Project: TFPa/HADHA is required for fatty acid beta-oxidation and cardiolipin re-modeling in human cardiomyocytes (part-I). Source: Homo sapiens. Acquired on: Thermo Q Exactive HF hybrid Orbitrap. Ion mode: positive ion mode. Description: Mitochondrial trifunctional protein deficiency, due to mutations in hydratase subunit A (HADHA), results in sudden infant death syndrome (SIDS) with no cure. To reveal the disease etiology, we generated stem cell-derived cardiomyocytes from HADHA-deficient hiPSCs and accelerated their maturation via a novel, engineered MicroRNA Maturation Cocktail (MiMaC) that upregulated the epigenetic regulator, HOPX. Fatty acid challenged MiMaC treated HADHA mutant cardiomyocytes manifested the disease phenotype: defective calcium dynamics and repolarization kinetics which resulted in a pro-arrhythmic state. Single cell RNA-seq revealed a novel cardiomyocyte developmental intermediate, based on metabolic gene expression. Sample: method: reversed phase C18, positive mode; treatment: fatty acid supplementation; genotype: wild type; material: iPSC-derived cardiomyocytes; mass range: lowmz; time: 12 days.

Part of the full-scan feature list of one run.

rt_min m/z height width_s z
3.38 214.080 7.9e5 7 -
3.38 681.495 3.0e5 2 2
3.39 659.481 3.7e5 2 2
3.39 196.159 1.6e5 8 -
3.40 214.033 1.4e5 5 -
3.41 637.970 2.6e5 2 -
3.41 224.201 2.1e5 212 -
3.41 450.358 1.2e6 3 1
3.41 209.081 1.0e6 3 1
3.41 798.587 9.6e5 2 1
3.41 191.070 9.2e5 2 -
3.41 454.293 9.1e5 3 1
3.41 490.425 9.0e5 3 1
3.41 121.028 7.3e5 2 -
3.41 471.225 6.6e5 3 -
3.41 261.148 6.5e5 2 -
3.41 422.326 4.6e5 2 -
3.41 135.084 4.1e5 22 -
3.41 190.050 2.7e5 3 -
3.41 449.337 2.3e5 2 -
3.41 520.435 2.1e5 2 -
3.41 481.253 2.0e5 3 -
3.41 473.222 2.0e5 2 -
3.42 691.418 1.4e6 4 1
3.42 615.455 5.0e5 2 2
3.43 593.442 5.2e5 3 2
3.43 132.138 4.3e5 26 -
3.44 371.315 1.2e6 2 1
3.44 388.342 4.6e5 2 -
3.44 214.070 1.7e5 5 -
3.44 571.429 4.3e5 4 2
3.44 416.373 2.6e5 2 -
3.44 214.147 1.4e5 12 -
3.45 360.323 2.5e5 2 -
3.45 482.284 1.9e5 1 -
3.46 368.425 8.7e5 3 1
3.46 441.334 5.2e5 2 1
3.46 549.416 3.8e5 2 2
3.46 425.446 3.1e5 2 -
3.46 568.192 2.6e5 2 -
